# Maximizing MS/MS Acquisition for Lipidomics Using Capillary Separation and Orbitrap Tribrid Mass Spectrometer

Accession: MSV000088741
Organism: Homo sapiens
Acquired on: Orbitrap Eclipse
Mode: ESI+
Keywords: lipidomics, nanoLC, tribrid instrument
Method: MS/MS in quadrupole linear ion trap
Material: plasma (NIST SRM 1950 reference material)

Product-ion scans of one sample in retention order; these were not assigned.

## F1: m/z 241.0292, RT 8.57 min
n,m/z,Relative intensity
1,43.9021,6
2,56.9741,18
3,57.8950,5
4,62.0140,13
5,67.0881,7
6,81.0820,23
7,83.0570,4
8,84.0730,11
9,85.0051,16
10,95.1001,4
11,99.0310,3
12,102.1031,100
13,102.9990,10
14,116.0500,6
15,123.0940,42
16,128.1140,5
17,143.1060,36
18,145.0300,16
19,169.0531,3
20,184.9280,9
21,193.1221,19
22,202.0820,35

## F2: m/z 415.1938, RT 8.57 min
n,m/z,Relative intensity
1,73.0361,7
2,80.9410,19
3,82.9370,6
4,91.0171,24
5,119.0981,100
6,123.0800,7
7,134.9440,4
8,142.8951,47
9,158.9170,7
10,175.0530,5
11,177.0410,4
12,202.0720,5
13,209.0701,7
14,211.0280,5
15,218.9710,6
16,220.9131,20
17,255.0830,5
18,278.8740,9
19,288.9830,18
20,296.9590,8
21,344.9630,13
22,356.9801,6

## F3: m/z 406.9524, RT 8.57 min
n,m/z,Relative intensity
1,80.9491,59
2,82.8700,26
3,90.9100,19
4,102.0641,24
5,104.9950,18
6,123.1570,20
7,134.9870,100
8,143.1000,10
9,144.8990,23
10,193.0760,14
11,202.1520,12
12,202.9560,47
13,212.9470,10
14,220.8990,23
15,230.9590,19
16,270.9330,50
17,289.0081,30
18,290.7980,10
19,292.8120,17
20,339.0600,12
21,346.9171,15
22,348.9471,18

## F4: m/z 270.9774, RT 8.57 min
n,m/z,Relative intensity
1,80.9631,21
2,82.9630,13
3,88.0250,8
4,90.8970,6
5,99.0590,4
6,101.0180,5
7,104.9781,50
8,117.0800,9
9,123.1551,11
10,134.9451,100
11,142.0721,10
12,144.9610,11
13,171.0641,5
14,197.0500,5
15,202.0330,6
16,203.0490,11
17,213.0150,8
18,220.9610,8
19,229.0340,5
20,242.7470,5
21,243.1470,4
22,253.1991,5

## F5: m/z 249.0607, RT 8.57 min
n,m/z,Relative intensity
1,56.9920,6
2,59.0240,5
3,81.0260,8
4,83.0780,3
5,86.0430,3
6,95.1141,3
7,106.0100,5
8,107.0230,5
9,118.0430,7
10,119.0550,3
11,121.0450,3
12,135.0710,4
13,137.0830,3
14,147.1440,3
15,161.0020,11
16,175.1660,3
17,189.2080,5
18,191.0180,19
19,193.1530,12
20,207.1290,3
21,220.9330,8
22,249.0630,100

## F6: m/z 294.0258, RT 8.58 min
n,m/z,Relative intensity
1,61.9610,14
2,80.9680,53
3,82.8680,14
4,101.0791,23
5,102.0980,48
6,119.9640,18
7,123.1150,48
8,124.0940,19
9,145.0361,26
10,153.0020,14
11,157.0520,20
12,161.1700,20
13,162.8810,14
14,164.0300,100
15,176.0441,59
16,202.1080,49
17,202.9900,31
18,217.8351,18
19,221.0290,21
20,225.9810,39
21,233.9701,15
22,276.0100,20

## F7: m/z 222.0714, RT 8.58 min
n,m/z,Relative intensity
1,57.0381,4
2,58.0430,7
3,73.0370,82
4,74.9720,3
5,76.9621,5
6,90.9901,100
7,95.0451,31
8,102.0300,4
9,105.0540,8
10,109.0680,3
11,123.1111,6
12,137.0940,5
13,142.9550,8
14,161.0591,5
15,163.0100,3
16,163.9921,6
17,165.0141,5
18,175.0700,6
19,177.0401,3
20,179.1391,4
21,203.0970,7
22,206.9670,4

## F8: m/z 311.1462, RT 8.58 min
n,m/z,Relative intensity
1,57.0220,8
2,64.9140,8
3,72.9961,20
4,80.9341,12
5,82.9651,4
6,91.0051,19
7,107.0130,6
8,123.0650,7
9,134.9960,31
10,164.9170,6
11,175.0470,26
12,185.0490,10
13,221.0871,87
14,225.0540,43
15,227.0891,8
16,230.9580,19
17,236.9770,5
18,239.0110,100
19,242.8750,22
20,251.1000,7
21,270.9020,6
22,293.2050,5

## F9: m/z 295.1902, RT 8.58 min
n,m/z,Relative intensity
1,56.9411,10
2,64.9010,3
3,73.0061,19
4,81.0810,11
5,84.9861,4
6,91.0041,100
7,95.0780,3
8,99.0820,3
9,102.0771,12
10,123.0930,18
11,143.1050,10
12,145.0020,5
13,158.9521,31
14,193.0890,2
15,202.0630,16
16,203.1210,3
17,216.0760,9
18,221.2271,3
19,225.0031,87
20,227.0430,17
21,228.9301,2
22,237.0590,3

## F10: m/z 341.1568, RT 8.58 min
n,m/z,Relative intensity
1,72.9760,51
2,80.9720,26
3,82.9801,15
4,91.0061,71
5,99.0971,100
6,123.1030,11
7,136.9971,8
8,146.9590,18
9,160.9651,10
10,165.0070,14
11,193.0020,9
12,204.9751,17
13,209.0710,10
14,222.8870,13
15,225.1200,8
16,244.9290,17
17,272.7470,12
18,273.2140,11
19,280.9750,8
20,282.8890,9
21,323.1540,9
22,325.0490,21

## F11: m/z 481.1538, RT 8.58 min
n,m/z,Relative intensity
1,80.9840,63
2,82.8751,29
3,90.9781,63
4,134.9230,32
5,142.9590,18
6,158.9490,42
7,164.8500,37
8,191.0551,20
9,208.8820,21
10,216.9560,79
11,218.9080,100
12,226.9990,49
13,245.0251,18
14,248.9441,21
15,287.1910,21
16,298.7930,16
17,300.8810,17
18,314.8460,20
19,344.8150,27
20,345.1671,22
21,364.9360,22
22,413.2900,22

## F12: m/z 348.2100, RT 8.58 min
n,m/z,Relative intensity
1,56.9081,9
2,64.9370,6
3,82.8941,22
4,84.0111,7
5,90.9461,7
6,123.1100,8
7,142.9591,7
8,144.9540,23
9,147.0370,32
10,158.8091,6
11,174.9790,9
12,184.1660,81
13,185.1561,100
14,212.9050,9
15,230.7490,15
16,231.1171,9
17,233.0100,14
18,234.9860,6
19,270.8300,9
20,288.9870,18
21,291.0620,10
22,331.1971,8

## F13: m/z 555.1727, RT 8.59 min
n,m/z,Relative intensity
1,80.8870,74
2,104.9450,65
3,123.1050,73
4,140.0141,87
5,216.2220,76
6,216.9371,98
7,226.8730,70
8,230.9280,74
9,240.9920,76
10,248.9611,69
11,253.0560,70
12,293.0990,68
13,298.0760,65
14,302.8920,74
15,341.2210,62
16,350.9940,70
17,358.8181,70
18,360.9910,98
19,366.7961,68
20,418.9610,100
21,437.0471,73
22,487.0050,62

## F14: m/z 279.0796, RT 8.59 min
n,m/z,Relative intensity
1,56.9831,12
2,60.9030,15
3,80.9120,33
4,87.0860,3
5,91.0021,6
6,104.9860,3
7,123.0940,2
8,142.9940,4
9,149.0130,100
10,219.1130,4
11,220.9380,9
12,261.1430,2

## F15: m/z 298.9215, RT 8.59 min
n,m/z,Relative intensity
1,64.9541,5
2,81.0270,25
3,83.0031,10
4,90.9920,9
5,104.8880,24
6,117.1550,11
7,123.0331,7
8,135.0130,8
9,162.9720,14
10,164.0710,6
11,165.0690,19
12,172.9900,5
13,184.8721,5
14,202.0410,5
15,213.0450,5
16,217.0691,4
17,222.8660,4
18,230.9601,5
19,239.1070,4
20,240.9200,9
21,248.8770,4
22,281.1050,100

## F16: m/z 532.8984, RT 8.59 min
n,m/z,Relative intensity
1,80.9400,65
2,90.9130,25
3,135.0511,100
4,203.0110,24
5,216.8180,75
6,219.0050,23
7,221.0621,70
8,225.0151,46
9,226.9710,23
10,239.0970,67
11,270.9740,89
12,278.9100,26
13,280.8900,26
14,284.9930,24
15,295.0131,25
16,298.7970,21
17,299.1771,32
18,300.8500,26
19,328.8460,40
20,338.8830,22
21,396.8370,31
22,416.9431,27

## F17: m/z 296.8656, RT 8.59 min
n,m/z,Relative intensity
1,55.0190,14
2,64.9020,28
3,73.0810,24
4,78.9510,62
5,80.9280,66
6,82.9100,22
7,88.9810,16
8,91.0461,73
9,92.9591,13
10,133.0481,26
11,161.0070,46
12,165.0050,10
13,171.0570,21
14,184.9510,12
15,225.0060,29
16,225.9170,27
17,226.9861,100
18,228.9141,20
19,239.0990,19
20,278.8940,14
21,280.8150,9
22,283.1020,15

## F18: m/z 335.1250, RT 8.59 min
n,m/z,Relative intensity
1,64.9211,21
2,80.9000,100
3,82.9450,46
4,91.0530,28
5,101.9910,15
6,123.0951,17
7,133.0011,8
8,134.9480,10
9,140.8780,11
10,142.9390,21
11,160.9680,9
12,193.2211,12
13,200.8800,16
14,219.0500,10
15,220.9261,24
16,230.9510,22
17,242.9820,9
18,269.0201,16
19,271.1130,8
20,277.0600,13
21,278.9930,29
22,319.1471,8

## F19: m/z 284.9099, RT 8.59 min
n,m/z,Relative intensity
1,62.9371,3
2,64.9590,2
3,66.9430,2
4,80.9481,100
5,83.0020,4
6,84.0600,8
7,90.9631,31
8,99.0230,5
9,123.0810,5
10,135.0281,3
11,142.0061,2
12,144.0001,3
13,144.9780,3
14,149.0020,8
15,158.8950,5
16,160.9160,2
17,197.0940,2
18,202.1440,7
19,216.9590,6
20,225.0230,4
21,242.9881,4
22,268.9090,8

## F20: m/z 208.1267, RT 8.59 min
n,m/z,Relative intensity
1,56.9890,3
2,57.9451,3
3,66.9660,36
4,69.9390,3
5,80.8700,5
6,83.0181,2
7,106.9050,2
8,146.1210,8
9,148.0121,100
10,150.0400,4
11,164.9231,4
12,166.0081,63
13,166.9471,5
14,190.0960,3

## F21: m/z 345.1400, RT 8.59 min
n,m/z,Relative intensity
1,80.9410,63
2,82.8921,49
3,90.9580,42
4,123.0430,15
5,134.9740,7
6,140.9310,12
7,148.8801,6
8,158.9651,9
9,162.9280,6
10,164.9511,6
11,188.9761,22
12,202.9410,7
13,204.0500,36
14,208.9601,10
15,217.0551,11
16,218.9850,14
17,222.0430,100
18,226.9540,7
19,242.9520,6
20,285.0171,10
21,287.0161,23
22,327.0691,9

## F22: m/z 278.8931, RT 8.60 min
n,m/z,Relative intensity
1,56.9621,11
2,59.0010,2
3,60.9510,26
4,80.9660,35
5,83.0190,11
6,87.0880,4
7,91.0120,7
8,105.0060,3
9,142.8870,5
10,149.0470,100
11,158.9431,2
12,162.9260,3
13,218.8660,2
14,219.2090,3
15,220.9880,15

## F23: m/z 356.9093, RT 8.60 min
n,m/z,Relative intensity
1,72.9760,13
2,80.9461,71
3,82.9340,17
4,90.9710,100
5,99.0430,13
6,104.9761,25
7,143.0221,74
8,158.9711,32
9,184.1351,16
10,202.0050,47
11,215.9770,45
12,220.9270,78
13,230.9420,20
14,240.7330,17
15,250.1931,40
16,284.9991,13
17,286.8860,19
18,289.0551,23
19,296.9670,14
20,298.7671,17
21,299.1241,14
22,302.8540,15

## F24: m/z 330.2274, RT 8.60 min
n,m/z,Relative intensity
1,57.9760,8
2,68.8830,7
3,81.0030,16
4,86.1070,69
5,88.0031,9
6,91.0010,43
7,98.9560,14
8,102.1010,20
9,114.9721,8
10,123.1350,42
11,133.9390,9
12,144.9731,11
13,149.0280,22
14,151.2000,10
15,166.1311,9
16,193.9610,10
17,204.0450,9
18,206.0290,8
19,223.0400,14
20,226.9660,8
21,230.1440,17
22,330.2310,100

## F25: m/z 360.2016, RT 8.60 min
n,m/z,Relative intensity
1,61.9310,6
2,73.0160,8
3,80.9890,9
4,84.0701,12
5,99.0530,22
6,100.0600,6
7,101.0080,7
8,102.0620,100
9,115.1010,5
10,123.0981,32
11,142.0360,19
12,146.0780,6
13,159.0470,35
14,160.0650,7
15,163.0930,11
16,164.0700,6
17,176.0701,20
18,184.1550,8
19,216.0740,46
20,220.1790,6
21,260.0861,32
22,302.1820,5

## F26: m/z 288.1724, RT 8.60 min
n,m/z,Relative intensity
1,58.0751,9
2,72.0520,10
3,74.0340,100
4,81.0460,16
5,82.9071,18
6,84.9361,54
7,100.0200,20
8,107.9960,8
9,111.1210,10
10,114.9810,8
11,123.1371,20
12,143.9971,12
13,147.0660,80
14,156.1251,11
15,159.9550,10
16,162.0020,31
17,164.0291,11
18,165.0960,46
19,216.0061,9
20,229.0960,12
21,246.0511,8
22,270.1040,13

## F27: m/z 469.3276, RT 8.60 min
n,m/z,Relative intensity
1,57.9500,5
2,102.0940,100
3,122.9710,18
4,128.1701,9
5,134.9661,6
6,168.1290,27
7,168.9311,5
8,170.9980,7
9,184.1290,21
10,228.9960,5
11,286.3230,8
12,288.9920,15
13,290.6971,9
14,329.0730,11
15,337.0000,6
16,342.9991,8
17,369.1890,37
18,395.1741,6
19,401.3531,7
20,423.0800,9
21,451.1761,29
22,452.2141,60

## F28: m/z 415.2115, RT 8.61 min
n,m/z,Relative intensity
1,73.0160,9
2,80.9161,11
3,83.0250,6
4,91.0200,23
5,119.0581,100
6,122.9870,12
7,135.0630,5
8,142.9490,37
9,158.7991,5
10,193.0680,4
11,209.0850,5
12,210.9890,6
13,220.8830,12
14,234.8610,5
15,278.9580,9
16,288.7561,4
17,289.0881,7
18,296.8550,4
19,345.0780,15
20,346.9560,4
21,354.9530,5
22,357.1710,10

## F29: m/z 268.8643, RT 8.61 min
n,m/z,Relative intensity
1,54.9811,34
2,64.9990,6
3,80.9400,57
4,82.9650,22
5,88.9910,5
6,90.9510,6
7,99.0170,100
8,123.0760,6
9,133.0610,9
10,142.9471,10
11,149.0241,4
12,153.1751,3
13,163.1721,3
14,166.8920,5
15,188.9450,44
16,195.0621,3
17,208.9660,7
18,211.1340,6
19,218.8510,4
20,226.8621,3
21,240.8420,4
22,251.0161,7

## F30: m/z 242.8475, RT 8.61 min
n,m/z,Relative intensity
1,57.0460,19
2,61.9680,15
3,66.9420,8
4,81.0721,30
5,82.9731,8
6,84.0290,15
7,85.0020,17
8,95.0550,6
9,102.1070,100
10,103.0650,13
11,106.9880,7
12,116.0760,8
13,123.0810,41
14,128.1320,6
15,143.0201,42
16,145.0890,15
17,158.9610,5
18,185.0060,24
19,193.1240,22
20,202.0260,35
21,212.9550,8
22,217.0350,6

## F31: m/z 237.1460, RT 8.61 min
n,m/z,Relative intensity
1,56.9770,18
2,58.9310,37
3,91.0100,57
4,94.9820,45
5,96.0210,24
6,97.0430,17
7,105.0610,27
8,107.1050,18
9,109.1431,23
10,121.0800,26
11,123.1490,17
12,135.0330,21
13,137.0510,19
14,140.8791,31
15,141.9950,33
16,161.0970,32
17,162.9920,22
18,177.0720,30
19,179.0260,25
20,191.0050,27
21,219.0600,31
22,220.0410,100

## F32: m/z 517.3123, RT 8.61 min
n,m/z,Relative intensity
1,102.1291,100
2,123.0370,42
3,142.0750,12
4,181.0550,13
5,184.1571,15
6,195.0530,12
7,197.1400,10
8,200.0490,51
9,202.2090,13
10,220.9020,25
11,224.9470,28
12,238.8281,18
13,239.1820,11
14,254.9290,25
15,257.1320,26
16,271.1441,12
17,295.1320,20
18,302.1990,35
19,328.6561,10
20,370.1810,11
21,449.4610,40
22,459.2990,12

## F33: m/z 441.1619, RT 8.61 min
n,m/z,Relative intensity
1,80.9191,64
2,90.9920,17
3,99.0120,100
4,102.0800,34
5,118.9750,9
6,123.0490,21
7,134.9870,25
8,140.1060,30
9,158.9600,14
10,184.1190,23
11,188.9940,8
12,202.1040,11
13,237.0721,13
14,304.9160,20
15,315.1190,17
16,324.9510,11
17,341.0960,15
18,351.9800,31
19,381.0850,9
20,382.8310,12
21,383.2320,9
22,423.1190,10

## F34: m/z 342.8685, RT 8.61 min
n,m/z,Relative intensity
1,80.9581,100
2,82.9871,5
3,84.1060,4
4,90.9861,36
5,102.0690,10
6,104.9730,5
7,123.1011,18
8,143.0070,16
9,145.0220,8
10,148.9241,6
11,158.9131,10
12,163.0240,5
13,202.0331,19
14,202.9960,3
15,216.1400,7
16,216.9020,7
17,217.2661,5
18,220.0120,4
19,227.1670,5
20,243.1000,4
21,274.8741,5
22,284.9560,5

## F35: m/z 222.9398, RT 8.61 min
n,m/z,Relative intensity
1,44.9570,3
2,57.0181,5
3,69.0320,3
4,73.0051,21
5,75.1021,10
6,81.0240,5
7,82.9201,4
8,91.0421,18
9,92.0061,3
10,93.1290,8
11,95.0961,5
12,96.9221,5
13,100.1201,4
14,105.0280,4
15,121.0410,5
16,123.0130,3
17,135.0810,4
18,148.9691,100
19,163.0720,5
20,177.0820,8
21,205.1111,18
22,209.0821,4

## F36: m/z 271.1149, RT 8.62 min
n,m/z,Relative intensity
1,56.9940,9
2,58.0510,6
3,80.9540,19
4,83.0091,12
5,88.0030,5
6,90.9680,8
7,102.0580,6
8,105.0001,58
9,117.0471,9
10,123.0600,10
11,135.0101,100
12,142.0370,8
13,144.9860,11
14,197.0890,6
15,202.1120,6
16,203.0060,12
17,211.0580,5
18,212.8660,4
19,220.9130,8
20,228.9980,6
21,242.8670,10
22,253.0630,7

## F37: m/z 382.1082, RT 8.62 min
n,m/z,Relative intensity
1,80.9960,29
2,82.9171,9
3,85.0050,9
4,86.9950,9
5,90.9581,8
6,101.0470,8
7,102.0450,9
8,119.9591,25
9,123.0790,10
10,164.0070,66
11,184.1350,14
12,202.0130,20
13,241.0620,100
14,245.2090,8
15,256.1190,8
16,301.9240,13
17,305.8311,8
18,313.7991,12
19,321.8290,14
20,322.2490,8
21,324.0110,14
22,363.8661,9

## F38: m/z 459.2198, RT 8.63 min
n,m/z,Relative intensity
1,73.0370,20
2,80.9810,13
3,91.0600,18
4,123.0640,29
5,134.9731,14
6,142.9770,9
7,149.0070,49
8,166.9810,49
9,197.1490,12
10,211.0331,11
11,216.1840,15
12,221.0810,59
13,224.9801,100
14,227.0030,20
15,239.0730,68
16,255.0271,18
17,281.1820,13
18,295.0901,24
19,299.0040,75
20,343.0960,20
21,369.1010,16
22,401.0590,12

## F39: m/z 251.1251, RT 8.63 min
n,m/z,Relative intensity
1,56.9710,15
2,59.0271,100
3,64.9140,5
4,80.9810,19
5,82.9560,7
6,89.0000,5
7,95.0701,10
8,98.9930,23
9,104.9740,5
10,117.0351,5
11,120.1150,8
12,121.0410,7
13,123.0831,7
14,133.0790,6
15,135.0421,36
16,148.9120,34
17,153.0280,6
18,163.0520,7
19,191.0040,20
20,192.9280,7
21,205.1750,5
22,233.0880,18

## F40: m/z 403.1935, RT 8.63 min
n,m/z,Relative intensity
1,80.9061,53
2,82.9340,17
3,90.9940,29
4,99.0480,69
5,100.0741,24
6,123.0841,50
7,149.0090,24
8,171.0880,19
9,184.9930,16
10,217.0220,15
11,222.0330,32
12,225.0361,53
13,226.0760,59
14,239.0180,33
15,240.1050,35
16,267.0640,22
17,271.0350,19
18,287.0431,20
19,296.1560,46
20,299.0660,16
21,345.0750,17
22,403.1910,100

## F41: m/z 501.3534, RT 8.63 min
n,m/z,Relative intensity
1,58.9301,12
2,80.9270,20
3,82.9540,14
4,84.0300,13
5,102.0880,100
6,123.1180,38
7,142.0280,29
8,143.1350,15
9,177.1040,21
10,184.1050,26
11,200.0150,51
12,202.9790,38
13,253.1021,17
14,257.1960,25
15,301.0980,13
16,320.7220,15
17,329.1810,18
18,385.1001,20
19,401.1710,53
20,441.2420,13
21,471.3150,16
22,483.1870,16

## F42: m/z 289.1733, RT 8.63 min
n,m/z,Relative intensity
1,64.9380,7
2,80.8990,13
3,83.0021,5
4,87.9120,8
5,91.0301,100
6,99.0430,8
7,104.9570,9
8,121.0360,3
9,145.0400,5
10,148.0611,62
11,158.9861,4
12,160.9830,3
13,162.9530,5
14,166.0840,36
15,168.9200,15
16,186.9840,8
17,188.8751,7
18,220.8940,15
19,229.0030,7
20,230.9070,7
21,242.9800,3
22,271.0120,5

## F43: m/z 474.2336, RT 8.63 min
n,m/z,Relative intensity
1,81.0810,7
2,84.0350,3
3,101.9890,5
4,115.0621,3
5,123.1281,28
6,124.0871,3
7,133.0550,2
8,142.9300,2
9,159.0580,13
10,162.1010,2
11,176.0350,7
12,203.0310,3
13,216.0791,100
14,220.0480,2
15,242.2241,4
16,260.1511,59
17,269.9871,3
18,342.0880,3
19,350.9410,3
20,416.0840,3

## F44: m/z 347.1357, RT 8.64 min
n,m/z,Relative intensity
1,80.9781,100
2,82.9630,34
3,90.9460,42
4,102.0460,70
5,103.0490,29
6,123.1340,34
7,124.1410,19
8,142.9821,22
9,158.9440,11
10,188.9940,12
11,202.0490,14
12,206.1140,12
13,210.9991,12
14,220.8730,15
15,224.0210,66
16,230.8520,15
17,246.2180,29
18,247.1510,43
19,287.0290,21
20,288.8140,19
21,289.1750,14
22,306.8660,13

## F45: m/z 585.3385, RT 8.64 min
n,m/z,Relative intensity
1,80.8981,9
2,84.0890,12
3,123.1270,52
4,183.8810,7
5,184.2150,66
6,202.0181,81
7,216.1080,100
8,246.1750,7
9,284.1360,74
10,302.2150,23
11,324.1460,16
12,328.0750,6
13,331.1951,9
14,371.1050,79
15,385.3020,57
16,402.2650,17
17,416.3690,7
18,449.3751,15
19,467.2080,11
20,469.2590,12
21,485.2470,39
22,567.2830,6

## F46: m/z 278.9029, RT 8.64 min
n,m/z,Relative intensity
1,56.9961,13
2,58.9400,3
3,60.9780,25
4,80.9550,36
5,83.0011,9
6,86.9901,3
7,90.9610,7
8,105.0420,3
9,142.8981,5
10,148.9841,100
11,162.8771,2
12,164.9821,3
13,205.1000,2
14,218.9920,3
15,220.9581,18

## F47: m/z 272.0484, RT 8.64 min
n,m/z,Relative intensity
1,56.8971,12
2,57.9880,100
3,81.0040,28
4,84.0640,14
5,85.0830,6
6,90.9301,4
7,99.0031,6
8,104.9310,8
9,115.0580,14
10,123.0150,52
11,125.0770,5
12,135.0120,5
13,135.9630,6
14,140.1340,17
15,143.0850,5
16,145.0080,10
17,153.0780,5
18,164.0390,18
19,172.0110,6
20,202.0090,12
21,213.9100,8
22,254.1791,7

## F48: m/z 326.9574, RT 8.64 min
n,m/z,Relative intensity
1,64.9581,16
2,80.9370,71
3,82.9710,33
4,99.0130,100
5,123.0590,11
6,133.0540,8
7,140.9301,10
8,143.0310,18
9,152.9900,13
10,163.9580,7
11,174.9691,15
12,188.9810,17
13,191.0470,58
14,209.0200,10
15,227.9401,8
16,229.0780,7
17,231.0410,13
18,233.0280,21
19,250.9650,13
20,267.0710,9
21,268.9471,26
22,309.0260,9

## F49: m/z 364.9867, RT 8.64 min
n,m/z,Relative intensity
1,80.9151,65
2,82.9060,19
3,90.9820,41
4,123.1500,17
5,158.9720,15
6,161.0130,24
7,170.9460,18
8,188.9971,57
9,191.0340,57
10,202.0080,17
11,208.9380,23
12,220.9030,14
13,228.8960,16
14,243.0020,20
15,244.9451,53
16,249.0250,100
17,262.8291,13
18,269.0140,18
19,270.8980,17
20,296.8841,31
21,305.0760,30
22,306.8680,53

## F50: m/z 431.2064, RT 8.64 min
n,m/z,Relative intensity
1,80.9860,12
2,90.9641,78
3,99.0581,36
4,107.1250,6
5,114.9880,5
6,119.0630,43
7,123.0970,29
8,135.0010,23
9,158.9010,89
10,176.0920,7
11,176.9640,6
12,209.0220,11
13,216.1690,100
14,216.8910,5
15,217.2321,88
16,226.9131,75
17,242.1130,5
18,243.0891,7
19,254.9790,6
20,295.1581,6
21,360.9670,12
22,371.1380,5

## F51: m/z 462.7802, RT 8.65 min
n,m/z,Relative intensity
1,80.9650,45
2,91.0220,33
3,102.1171,74
4,123.1641,69
5,133.9780,29
6,159.0410,19
7,184.0661,45
8,201.9790,36
9,210.0560,27
10,216.1150,47
11,226.0410,42
12,260.1070,71
13,298.0531,17
14,334.7020,92
15,346.0440,22
16,356.7440,53
17,359.0400,27
18,359.9861,15
19,360.9701,100
20,363.7550,18
21,413.8321,35
22,431.0331,32

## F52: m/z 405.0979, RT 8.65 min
n,m/z,Relative intensity
1,80.9430,100
2,83.0500,45
3,90.9510,29
4,105.0691,45
5,135.0161,27
6,142.8811,24
7,165.0480,21
8,200.9570,18
9,208.9200,22
10,210.9501,18
11,216.8760,30
12,218.9690,19
13,220.9630,28
14,224.9960,29
15,227.0280,15
16,230.9160,36
17,269.0300,33
18,279.0840,20
19,285.1140,14
20,287.1690,18
21,289.0210,46
22,347.1230,16

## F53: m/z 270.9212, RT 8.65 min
n,m/z,Relative intensity
1,56.9700,5
2,80.9670,21
3,82.9530,12
4,88.0391,7
5,90.9390,7
6,96.9350,4
7,102.0390,4
8,105.0570,60
9,116.9730,10
10,123.1300,9
11,135.0251,100
12,141.9470,9
13,144.9931,13
14,173.0480,4
15,197.0330,6
16,202.1180,5
17,203.0230,11
18,211.1151,4
19,213.0130,8
20,220.9500,8
21,242.9120,7
22,252.9650,5

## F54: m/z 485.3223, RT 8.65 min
n,m/z,Relative intensity
1,81.0310,4
2,84.0850,4
3,102.1001,64
4,123.0691,8
5,128.0910,4
6,145.0371,2
7,166.1920,3
8,184.2341,100
9,202.1201,11
10,283.9350,2
11,284.2510,2
12,285.2120,2
13,302.1090,22
14,324.2680,4
15,345.0370,4
16,385.2241,27

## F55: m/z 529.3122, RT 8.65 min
n,m/z,Relative intensity
1,80.9691,12
2,84.1000,10
3,102.0660,100
4,123.1380,50
5,164.9100,9
6,184.0540,30
7,202.1150,18
8,216.0460,11
9,222.8490,14
10,228.0360,15
11,246.1110,13
12,254.8791,11
13,259.9590,15
14,285.2420,11
15,335.0410,10
16,389.1470,18
17,429.1801,59
18,461.2120,10
19,469.1721,22
20,471.0800,13
21,482.3970,10
22,511.2730,14

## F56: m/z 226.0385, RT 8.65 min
n,m/z,Relative intensity
1,54.9711,78
2,57.0010,7
3,62.8990,4
4,69.0050,5
5,81.0051,31
6,95.0650,5
7,97.0910,4
8,99.1050,5
9,104.9800,100
10,109.1221,4
11,116.9870,10
12,121.1371,2
13,135.0140,3
14,137.0661,3
15,147.0270,9
16,149.0870,3
17,165.0530,4
18,169.0481,4
19,189.0270,3
20,196.9790,3
21,206.9261,3
22,207.2451,3

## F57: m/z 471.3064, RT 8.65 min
n,m/z,Relative intensity
1,80.9570,9
2,83.9921,6
3,102.0630,100
4,123.0810,26
5,128.1310,8
6,164.8641,22
7,170.1200,7
8,184.1410,22
9,202.0820,10
10,217.0300,7
11,271.0090,4
12,284.1320,6
13,302.1271,9
14,314.2840,5
15,324.2700,15
16,331.0840,19
17,335.0080,5
18,371.2590,60
19,413.1721,7
20,424.3230,10
21,453.2950,7
22,454.2360,6

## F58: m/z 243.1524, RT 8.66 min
n,m/z,Relative intensity
1,54.9701,5
2,56.9481,17
3,57.9771,5
4,62.0171,14
5,67.0451,8
6,81.0581,22
7,83.0160,5
8,84.0651,12
9,85.0891,13
10,95.1051,5
11,102.1281,100
12,103.0550,10
13,116.0680,8
14,123.1080,42
15,128.1320,6
16,143.0571,31
17,144.9890,14
18,169.0721,5
19,184.8130,8
20,187.0780,4
21,193.1340,16
22,201.9931,32

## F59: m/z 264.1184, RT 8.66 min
n,m/z,Relative intensity
1,57.9611,4
2,80.9240,6
3,82.8730,3
4,84.1160,2
5,102.1170,6
6,123.1300,4
7,142.0520,2
8,144.1270,4
9,202.0761,3
10,204.0251,55
11,206.0250,8
12,219.9100,2
13,220.9870,5
14,222.0170,100
15,246.0980,2

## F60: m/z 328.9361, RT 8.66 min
n,m/z,Relative intensity
1,80.9351,75
2,82.9400,25
3,90.9850,12
4,99.0441,88
5,105.0330,11
6,123.1050,30
7,135.0780,96
8,142.9670,18
9,144.9520,18
10,162.8790,16
11,180.9831,10
12,193.0380,11
13,196.9570,17
14,202.1131,13
15,202.9921,100
16,212.9210,9
17,216.0390,13
18,221.9641,9
19,240.0220,11
20,255.1090,20
21,268.8911,12
22,270.9181,54

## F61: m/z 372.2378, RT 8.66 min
n,m/z,Relative intensity
1,72.9641,16
2,81.0540,12
3,91.0601,17
4,101.0481,12
5,102.1350,14
6,111.0151,11
7,123.0891,34
8,129.0520,14
9,143.0990,21
10,148.0381,13
11,158.0780,28
12,159.0660,11
13,176.0080,100
14,193.1480,8
15,202.1660,20
16,216.0950,49
17,246.1450,13
18,250.1251,12
19,265.1090,8
20,285.0350,9
21,285.9731,22
22,356.0530,9

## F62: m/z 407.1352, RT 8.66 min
n,m/z,Relative intensity
1,81.0041,40
2,90.9090,20
3,105.0440,15
4,134.9431,100
5,142.9451,15
6,145.0301,17
7,158.8351,20
8,203.0520,42
9,220.9711,13
10,227.1210,15
11,231.0221,14
12,232.9330,12
13,270.9351,45
14,287.0030,13
15,289.1110,23
16,291.0240,16
17,292.8780,14
18,306.9951,10
19,334.8200,10
20,339.0210,43
21,347.0950,16
22,348.9760,22

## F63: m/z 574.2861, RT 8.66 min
n,m/z,Relative intensity
1,80.9621,6
2,83.9980,4
3,102.1370,4
4,114.9910,4
5,123.0490,39
6,145.0110,3
7,159.0141,23
8,175.9910,11
9,202.1131,3
10,206.9460,3
11,216.0560,76
12,242.2170,3
13,254.9811,4
14,288.7371,3
15,312.0960,4
16,319.7751,3
17,360.1180,100
18,367.1381,3
19,390.2550,4
20,442.0351,7
21,444.9881,3
22,556.2900,3
